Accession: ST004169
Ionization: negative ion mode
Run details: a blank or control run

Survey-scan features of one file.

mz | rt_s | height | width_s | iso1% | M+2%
163.039 | 902 | 5.0e4 | 25 | - | -
116.981 | 904 | 4.9e4 | 21 | - | -
187.132 | 906 | 5.4e4 | 67 | - | -
381.202 | 906 | 4.5e4 | 17 | - | -
76.969 | 906 | 3.9e4 | 18 | - | -
327.231 | 908 | 6.0e4 | 17 | - | -
198.041 | 908 | 4.9e4 | 20 | - | -
118.007 | 910 | 8.0e4 | 25 | - | -
150.054 | 910 | 6.8e4 | 133 | - | -
185.028 | 910 | 6.7e4 | 29 | - | -
114.935 | 910 | 5.1e4 | 19 | - | -
194.951 | 910 | 4.5e4 | 19 | - | -
149.009 | 913 | 3.8e4 | 20 | - | -
208.035 | 915 | 8.1e4 | 89 | - | -
229.107 | 915 | 6.3e4 | 85 | - | -
220.010 | 915 | 5.7e4 | 63 | - | -
261.016 | 915 | 5.0e4 | 81 | - | -
260.042 | 915 | 3.6e4 | 19 | - | -
246.929 | 917 | 1.1e5 | 155 | - | -
204.016 | 917 | 5.8e4 | 25 | - | -
206.030 | 917 | 5.7e4 | 47 | - | -
136.021 | 917 | 5.4e4 | 16 | - | -
129.037 | 919 | 4.4e4 | 23 | - | -
283.048 | 919 | 4.2e4 | 18 | - | -
107.035 | 920 | 1.7e5 | 14 | - | -
148.050 | 920 | 1.1e5 | 16 | - | -
153.029 | 920 | 6.6e4 | 286 | - | -
149.045 | 920 | 5.5e4 | 12 | - | -
133.085 | 920 | 5.4e4 | 22 | - | -
238.891 | 920 | 4.8e4 | 18 | - | -
124.050 | 920 | 4.3e4 | 18 | - | -
135.001 | 923 | 5.9e4 | 22 | - | -
216.004 | 923 | 5.6e4 | 20 | - | -
178.024 | 923 | 5.1e4 | 51 | - | -
331.021 | 923 | 5.1e4 | 18 | - | -
290.901 | 925 | 5.2e4 | 75 | - | -
167.070 | 925 | 5.2e4 | 12 | - | -
229.143 | 925 | 5.2e4 | 134 | - | -
138.942 | 925 | 4.7e4 | 14 | - | -
104.034 | 927 | 6.9e4 | 63 | - | -
117.067 | 927 | 5.3e4 | 12 | - | -
141.936 | 929 | 4.7e4 | 29 | - | -
297.242 | 929 | 4.6e4 | 55 | - | -
154.958 | 929 | 3.5e4 | 14 | - | -
149.987 | 931 | 8.5e4 | 12 | - | -
194.982 | 931 | 4.9e4 | 14 | - | -
183.065 | 933 | 5.7e4 | 30 | - | -
147.028 | 933 | 4.3e4 | 8 | - | -
111.007 | 935 | 6.2e4 | 207 | - | -
196.934 | 935 | 5.9e4 | 40 | - | -
119.000 | 935 | 4.5e4 | 20 | - | -
244.905 | 937 | 1.1e5 | 95 | - | -
149.986 | 937 | 9.0e4 | 24 | - | -
129.029 | 937 | 5.3e4 | 124 | - | -
324.037 | 937 | 5.1e4 | 26 | - | -
312.913 | 937 | 4.9e4 | 26 | - | -
183.030 | 937 | 3.4e4 | 10 | - | -
166.956 | 939 | 1.6e5 | 63 | - | -
116.958 | 939 | 1.1e5 | 151 | - | -
124.000 | 939 | 7.6e4 | 38 | - | -
185.028 | 939 | 7.1e4 | 125 | - | -
198.041 | 939 | 7.0e4 | 12 | - | -
183.003 | 939 | 6.0e4 | 73 | - | -
91.049 | 939 | 5.3e4 | 14 | - | -
202.951 | 939 | 5.3e4 | 32 | - | -
216.999 | 939 | 4.1e4 | 14 | - | -
272.921 | 941 | 9.2e4 | 32 | - | -
252.027 | 941 | 6.7e4 | 63 | - | -
217.107 | 941 | 6.6e4 | 36 | - | -
322.030 | 941 | 6.3e4 | 111 | - | -
172.096 | 941 | 5.3e4 | 14 | - | -
126.029 | 941 | 3.9e4 | 22 | - | -
118.007 | 943 | 8.3e4 | 69 | - | -
133.014 | 943 | 8.0e4 | 193 | - | -
273.088 | 943 | 4.1e4 | 12 | - | -
122.966 | 945 | 1.5e5 | 28 | - | -
310.876 | 945 | 9.7e4 | 52 | - | -
140.977 | 945 | 8.3e4 | 32 | - | -
440.858 | 945 | 7.1e4 | 14 | - | -
350.869 | 945 | 6.8e4 | 32 | - | -
139.075 | 945 | 6.6e4 | 229 | - | -
327.231 | 945 | 6.3e4 | 38 | - | -
418.864 | 945 | 5.7e4 | 26 | - | -
111.044 | 945 | 5.4e4 | 93 | - | -
238.036 | 945 | 4.9e4 | 16 | - | -
266.043 | 945 | 4.4e4 | 16 | - | -
206.949 | 947 | 8.3e4 | 104 | - | -
204.988 | 947 | 5.8e4 | 137 | - | -
381.201 | 947 | 5.7e4 | 50 | - | -
506.829 | 947 | 5.6e4 | 14 | - | -
152.993 | 947 | 5.3e4 | 45 | - | -
110.006 | 947 | 4.2e4 | 30 | - | -
177.040 | 947 | 4.1e4 | 20 | - | -
107.035 | 949 | 1.3e5 | 24 | - | -
294.902 | 949 | 1.3e5 | 30 | - | -
148.050 | 949 | 1.1e5 | 26 | - | -
208.015 | 949 | 8.1e4 | 61 | - | -
173.117 | 949 | 6.4e4 | 208 | - | -
204.015 | 949 | 5.7e4 | 181 | - | -
279.026 | 949 | 5.6e4 | 73 | - | -
149.045 | 949 | 5.3e4 | 14 | - | -
136.008 | 951 | 1.3e5 | 32 | - | -
122.034 | 951 | 8.3e4 | 20 | - | -
286.921 | 951 | 7.4e4 | 46 | - | -
255.123 | 951 | 6.4e4 | 28 | - | -
394.848 | 951 | 5.6e4 | 26 | - | -
125.002 | 951 | 5.4e4 | 18 | - | -
187.060 | 951 | 5.3e4 | 73 | - | -
208.044 | 951 | 5.1e4 | 38 | - | -
255.026 | 951 | 4.8e4 | 20 | - | -
343.032 | 951 | 3.7e4 | 16 | - | -
149.987 | 953 | 8.6e4 | 39 | - | -
124.993 | 953 | 7.6e4 | 57 | - | -
242.031 | 953 | 7.1e4 | 163 | - | -
262.906 | 953 | 7.1e4 | 53 | - | -
194.982 | 953 | 6.2e4 | 287 | - | -
257.138 | 953 | 5.3e4 | 74 | - | -
124.002 | 953 | 5.1e4 | 110 | - | -
167.008 | 953 | 4.7e4 | 76 | - | -
79.955 | 953 | 4.7e4 | 40 | - | -
120.019 | 953 | 4.5e4 | 14 | - | -
114.935 | 955 | 6.4e4 | 53 | - | -
312.010 | 955 | 6.0e4 | 89 | - | -
133.051 | 955 | 5.6e4 | 24 | - | -
213.017 | 955 | 5.3e4 | 60 | - | -
138.942 | 955 | 4.5e4 | 10 | - | -
125.002 | 957 | 7.5e4 | 36 | - | -
233.020 | 957 | 5.2e4 | 14 | - | -
227.164 | 957 | 5.1e4 | 48 | - | -
249.015 | 957 | 4.9e4 | 12 | - | -
239.058 | 957 | 4.6e4 | 47 | - | -
129.018 | 957 | 4.4e4 | 32 | - | -
136.019 | 959 | 1.4e5 | 126 | - | -
243.999 | 959 | 5.7e4 | 116 | - | -
325.183 | 959 | 5.4e4 | 104 | - | -
331.021 | 959 | 4.2e4 | 26 | - | -
173.044 | 961 | 5.8e4 | 69 | - | -
88.047 | 961 | 5.5e4 | 95 | - | -
147.028 | 961 | 5.1e4 | 20 | - | -
215.020 | 961 | 4.8e4 | 28 | - | -
94.028 | 961 | 4.6e4 | 10 | - | -
150.000 | 963 | 1.5e5 | 57 | - | -
156.006 | 963 | 6.5e4 | 39 | - | -
361.094 | 963 | 6.4e4 | 45 | - | -
222.028 | 963 | 3.8e4 | 14 | - | -
124.993 | 965 | 6.5e4 | 10 | - | -
253.216 | 965 | 4.9e4 | 33 | - | -
150.054 | 965 | 4.4e4 | 37 | - | -
279.026 | 967 | 5.1e4 | 55 | - | -
112.014 | 967 | 5.0e4 | 20 | - | -
108.044 | 967 | 4.9e4 | 75 | - | -
104.034 | 967 | 4.6e4 | 41 | - | -
283.047 | 967 | 4.4e4 | 29 | - | -
172.104 | 969 | 5.7e4 | 38 | - | -
160.060 | 969 | 4.5e4 | 24 | - | -
204.912 | 971 | 9.8e4 | 102 | - | -
227.164 | 971 | 5.8e4 | 35 | - | -
118.040 | 971 | 5.5e4 | 16 | - | -
217.107 | 971 | 4.4e4 | 39 | - | -
139.974 | 973 | 1.1e5 | 147 | - | -
206.002 | 973 | 5.0e4 | 32 | - | -
126.018 | 973 | 4.9e4 | 45 | - | -
110.071 | 973 | 4.2e4 | 47 | - | -
160.948 | 975 | 8.0e4 | 157 | - | -
127.050 | 975 | 6.6e4 | 104 | - | -
77.013 | 975 | 4.9e4 | 20 | - | -
116.042 | 975 | 4.9e4 | 16 | - | -
198.041 | 975 | 4.6e4 | 98 | - | -
160.511 | 975 | 4.6e4 | 18 | - | -
133.086 | 977 | 5.0e4 | 47 | - | -
102.026 | 977 | 4.4e4 | 29 | - | -
227.091 | 979 | 6.1e4 | 129 | - | -
138.939 | 981 | 6.9e4 | 158 | - | -
340.093 | 981 | 4.4e4 | 26 | - | -
117.067 | 981 | 3.5e4 | 27 | - | -
208.044 | 983 | 6.1e4 | 126 | - | -
182.930 | 983 | 4.4e4 | 26 | - | -
136.050 | 985 | 1.1e5 | 23 | - | -
148.050 | 985 | 1.1e5 | 12 | - | -
255.123 | 985 | 5.1e4 | 57 | - | -
120.019 | 985 | 4.5e4 | 31 | - | -
213.017 | 987 | 6.4e4 | 118 | - | -
210.032 | 987 | 5.8e4 | 105 | - | -
149.009 | 987 | 4.4e4 | 17 | - | -
241.143 | 987 | 3.5e4 | 8 | - | -
297.242 | 989 | 6.4e4 | 17 | - | -
251.024 | 989 | 5.5e4 | 220 | - | -
76.969 | 989 | 4.6e4 | 66 | - | -
136.009 | 994 | 1.3e5 | 71 | - | -
145.122 | 994 | 9.3e4 | 326 | - | -
124.993 | 994 | 8.3e4 | 172 | - | -
208.015 | 994 | 7.6e4 | 78 | - | -
183.030 | 994 | 4.8e4 | 16 | - | -
252.027 | 994 | 4.3e4 | 17 | - | -
216.004 | 994 | 4.1e4 | 29 | - | -
225.004 | 994 | 3.8e4 | 29 | - | -
233.021 | 994 | 3.3e4 | 22 | - | -
91.030 | 995 | 1.2e5 | 59 | - | -
206.002 | 995 | 5.1e4 | 56 | - | -
160.060 | 995 | 5.0e4 | 29 | - | -
79.955 | 995 | 4.3e4 | 33 | - | -
112.022 | 995 | 3.7e4 | 10 | - | -
150.000 | 997 | 1.3e5 | 22 | - | -
95.984 | 997 | 6.4e4 | 114 | - | -
164.070 | 997 | 2.9e4 | 14 | - | -
178.933 | 1000 | 8.5e4 | 149 | - | -
183.003 | 1000 | 4.0e4 | 85 | - | -
213.112 | 1002 | 6.3e4 | 173 | - | -
381.201 | 1002 | 6.0e4 | 80 | - | -
144.029 | 1002 | 6.0e4 | 43 | - | -
243.123 | 1002 | 5.2e4 | 35 | - | -
186.932 | 1002 | 4.9e4 | 71 | - | -
110.006 | 1002 | 4.7e4 | 66 | - | -
283.047 | 1002 | 4.7e4 | 10 | - | -
312.010 | 1002 | 4.7e4 | 26 | - | -
170.959 | 1002 | 4.6e4 | 29 | - | -
308.026 | 1002 | 4.6e4 | 93 | - | -
125.003 | 1004 | 6.7e4 | 45 | - | -
83.049 | 1004 | 6.1e4 | 140 | - | -
224.929 | 1004 | 5.5e4 | 74 | - | -
197.030 | 1004 | 5.0e4 | 59 | - | -
161.080 | 1004 | 4.8e4 | 14 | - | -
229.047 | 1004 | 4.5e4 | 160 | - | -
299.042 | 1004 | 4.5e4 | 55 | - | -
138.054 | 1004 | 4.3e4 | 14 | - | -
195.138 | 1004 | 4.1e4 | 14 | - | -
110.071 | 1004 | 4.1e4 | 29 | - | -
208.035 | 1006 | 7.2e4 | 35 | - | -
114.935 | 1006 | 6.8e4 | 35 | - | -
141.936 | 1006 | 5.8e4 | 16 | - | -
135.001 | 1006 | 5.3e4 | 53 | - | -
339.037 | 1006 | 4.6e4 | 23 | - | -
287.005 | 1006 | 4.3e4 | 18 | - | -
115.002 | 1006 | 3.8e4 | 33 | - | -
140.034 | 1008 | 5.8e4 | 103 | - | -
178.024 | 1008 | 4.5e4 | 23 | - | -
220.010 | 1010 | 4.4e4 | 59 | - | -
288.026 | 1010 | 4.4e4 | 17 | - | -
179.009 | 1012 | 5.2e4 | 51 | - | -
297.046 | 1012 | 4.9e4 | 37 | - | -
261.016 | 1012 | 4.4e4 | 10 | - | -
181.027 | 1012 | 4.2e4 | 25 | - | -
270.026 | 1012 | 4.0e4 | 27 | - | -
314.884 | 1012 | 4.0e4 | 15 | - | -
149.987 | 1014 | 8.1e4 | 139 | - | -
347.046 | 1014 | 5.1e4 | 51 | - | -
310.876 | 1014 | 4.9e4 | 23 | - | -
184.960 | 1014 | 4.4e4 | 19 | - | -
77.013 | 1014 | 4.0e4 | 35 | - | -
100.987 | 1014 | 3.5e4 | 13 | - | -
136.009 | 1016 | 1.2e5 | 70 | - | -
238.107 | 1016 | 7.0e4 | 73 | - | -
150.054 | 1016 | 5.3e4 | 18 | - | -
211.096 | 1016 | 5.1e4 | 92 | - | -
183.065 | 1016 | 4.8e4 | 125 | - | -
104.034 | 1016 | 4.4e4 | 21 | - | -
235.010 | 1016 | 4.4e4 | 31 | - | -
361.094 | 1016 | 4.4e4 | 10 | - | -
156.006 | 1016 | 3.6e4 | 21 | - | -
88.011 | 1016 | 3.0e4 | 10 | - | -
102.026 | 1018 | 5.2e4 | 226 | - | -
103.997 | 1018 | 4.4e4 | 87 | - | -
241.047 | 1018 | 4.0e4 | 15 | - | -
158.943 | 1018 | 3.3e4 | 23 | - | -
183.030 | 1018 | 3.2e4 | 19 | - | -
227.128 | 1020 | 5.6e4 | 64 | - | -
97.039 | 1020 | 3.9e4 | 15 | - | -
180.065 | 1022 | 5.0e4 | 139 | - | -
327.231 | 1022 | 4.5e4 | 12 | - | -
91.030 | 1024 | 1.5e5 | 53 | - | -
220.146 | 1024 | 4.9e4 | 45 | - | -
152.993 | 1024 | 4.5e4 | 18 | - | -
133.085 | 1024 | 4.2e4 | 56 | - | -
330.998 | 1024 | 4.0e4 | 24 | - | -
136.050 | 1026 | 1.7e5 | 8 | - | -
148.050 | 1026 | 1.7e5 | 10 | - | -
122.034 | 1026 | 1.4e5 | 16 | - | -
133.051 | 1026 | 1.0e5 | 10 | - | -
175.061 | 1026 | 9.8e4 | 10 | - | -
150.029 | 1026 | 8.1e4 | 45 | - | -
149.045 | 1026 | 7.6e4 | 48 | - | -
124.050 | 1026 | 7.2e4 | 23 | - | -
118.040 | 1026 | 6.9e4 | 52 | - | -
120.055 | 1026 | 6.6e4 | 15 | - | -
152.045 | 1026 | 5.5e4 | 26 | - | -
349.040 | 1026 | 5.4e4 | 70 | - | -
136.941 | 1026 | 3.4e4 | 35 | - | -
134.034 | 1028 | 1.3e5 | 14 | - | -
92.024 | 1028 | 1.3e5 | 10 | - | -
162.029 | 1028 | 5.5e4 | 68 | - | -
238.047 | 1028 | 5.4e4 | 39 | - | -
126.018 | 1028 | 3.7e4 | 12 | - | -
101.006 | 1030 | 5.6e4 | 105 | - | -
184.014 | 1030 | 5.2e4 | 27 | - | -
140.977 | 1030 | 3.8e4 | 16 | - | -
123.007 | 1030 | 3.7e4 | 25 | - | -
208.035 | 1032 | 6.2e4 | 18 | - | -
112.014 | 1032 | 5.3e4 | 278 | - | -
312.010 | 1032 | 4.8e4 | 23 | - | -
135.002 | 1032 | 3.0e4 | 17 | - | -
229.107 | 1034 | 4.8e4 | 58 | - | -
184.060 | 1034 | 4.0e4 | 51 | - | -
166.050 | 1039 | 7.2e4 | 205 | - | -
124.994 | 1039 | 5.1e4 | 35 | - | -
186.932 | 1039 | 4.7e4 | 17 | - | -
179.009 | 1041 | 3.5e4 | 17 | - | -
239.031 | 1043 | 6.5e4 | 12 | - | -
138.055 | 1043 | 4.3e4 | 13 | - | -
229.143 | 1043 | 3.8e4 | 21 | - | -
129.037 | 1043 | 3.7e4 | 17 | - | -
310.876 | 1043 | 3.6e4 | 13 | - | -
136.019 | 1045 | 1.1e5 | 52 | - | -
253.216 | 1045 | 5.0e4 | 85 | - | -
227.164 | 1045 | 4.9e4 | 89 | - | -
183.137 | 1045 | 4.0e4 | 27 | - | -
238.107 | 1047 | 5.3e4 | 264 | - | -
196.934 | 1047 | 5.1e4 | 48 | - | -
156.006 | 1047 | 4.1e4 | 56 | - | -
152.045 | 1049 | 5.4e4 | 33 | - | -
115.050 | 1049 | 5.0e4 | 58 | - | -
172.096 | 1049 | 5.0e4 | 103 | - | -
120.019 | 1049 | 3.6e4 | 44 | - | -
323.042 | 1049 | 3.6e4 | 27 | - | -
117.067 | 1049 | 3.4e4 | 12 | - | -
196.035 | 1049 | 3.1e4 | 8 | - | -
239.128 | 1051 | 5.7e4 | 192 | - | -
147.029 | 1051 | 4.7e4 | 37 | - | -
76.969 | 1051 | 4.2e4 | 21 | - | -
195.138 | 1051 | 4.2e4 | 27 | - | -
141.029 | 1051 | 4.1e4 | 31 | - | -
241.180 | 1051 | 4.0e4 | 10 | - | -
234.005 | 1051 | 3.9e4 | 14 | - | -
206.030 | 1051 | 2.8e4 | 8 | - | -
150.000 | 1053 | 1.3e5 | 35 | - | -
167.992 | 1053 | 5.4e4 | 8 | - | -
144.029 | 1053 | 5.4e4 | 140 | - | -
243.123 | 1053 | 4.5e4 | 58 | - | -
327.232 | 1053 | 4.5e4 | 41 | - | -
257.138 | 1053 | 4.3e4 | 62 | - | -
136.009 | 1055 | 1.2e5 | 62 | - | -
149.009 | 1055 | 4.9e4 | 58 | - | -
180.988 | 1055 | 4.4e4 | 37 | - | -
129.018 | 1055 | 4.3e4 | 29 | - | -
183.030 | 1055 | 3.8e4 | 18 | - | -
220.010 | 1055 | 3.4e4 | 10 | - | -
248.079 | 1055 | 3.1e4 | 10 | - | -
111.044 | 1057 | 6.0e4 | 265 | - | -
122.043 | 1057 | 3.6e4 | 12 | - | -
144.073 | 1057 | 3.5e4 | 18 | - | -
270.026 | 1057 | 3.4e4 | 29 | - | -
160.075 | 1059 | 3.8e4 | 27 | - | -
206.003 | 1059 | 3.1e4 | 10 | - | -
156.907 | 1061 | 1.1e5 | 37 | - | -
110.071 | 1061 | 3.6e4 | 15 | - | -
169.049 | 1061 | 3.1e4 | 21 | - | -
91.030 | 1063 | 1.3e5 | 17 | - | -
150.000 | 1063 | 1.1e5 | 21 | - | -
97.039 | 1063 | 4.3e4 | 13 | - | -
136.021 | 1063 | 4.1e4 | 86 | - | -
265.147 | 1063 | 4.0e4 | 17 | - | -
115.002 | 1063 | 3.7e4 | 29 | - | -
238.036 | 1063 | 3.4e4 | 25 | - | -
211.096 | 1063 | 3.4e4 | 11 | - | -
150.054 | 1066 | 5.3e4 | 174 | - | -
186.157 | 1066 | 4.1e4 | 19 | - | -
205.007 | 1068 | 3.3e4 | 15 | - | -
136.019 | 1070 | 1.0e5 | 107 | - | -
130.058 | 1070 | 4.5e4 | 83 | - | -
198.041 | 1070 | 3.7e4 | 17 | - | -
299.042 | 1070 | 3.6e4 | 19 | - | -
192.004 | 1070 | 3.0e4 | 15 | - | -
241.180 | 1072 | 4.8e4 | 19 | - | -
148.960 | 1072 | 3.4e4 | 44 | - | -
140.993 | 1072 | 2.8e4 | 12 | - | -
125.002 | 1074 | 5.2e4 | 42 | - | -
216.915 | 1074 | 3.9e4 | 29 | - | -
234.157 | 1076 | 3.1e4 | 12 | - | -
235.010 | 1078 | 4.8e4 | 25 | - | -
163.075 | 1078 | 3.9e4 | 25 | - | -
234.005 | 1078 | 3.8e4 | 21 | - | -
239.031 | 1080 | 4.0e4 | 46 | - | -
224.929 | 1080 | 3.3e4 | 35 | - | -
91.030 | 1082 | 1.1e5 | 56 | - | -
172.105 | 1082 | 4.9e4 | 8 | - | -
312.010 | 1082 | 3.7e4 | 27 | - | -
271.227 | 1082 | 3.4e4 | 69 | - | -
111.936 | 1084 | 4.8e4 | 268 | - | -
148.060 | 1084 | 2.8e4 | 19 | - | -
208.015 | 1086 | 4.4e4 | 15 | - | -
206.002 | 1086 | 3.6e4 | 63 | - | -
255.195 | 1086 | 3.5e4 | 34 | - | -
167.070 | 1088 | 5.2e4 | 141 | - | -
168.040 | 1088 | 2.7e4 | 23 | - | -
125.002 | 1091 | 5.4e4 | 36 | - | -
97.039 | 1091 | 4.4e4 | 65 | - | -
162.029 | 1091 | 3.7e4 | 10 | - | -
149.008 | 1091 | 3.5e4 | 19 | - | -
241.047 | 1091 | 3.1e4 | 12 | - | -
141.054 | 1093 | 6.8e4 | 193 | - | -
168.030 | 1093 | 5.0e4 | 27 | - | -
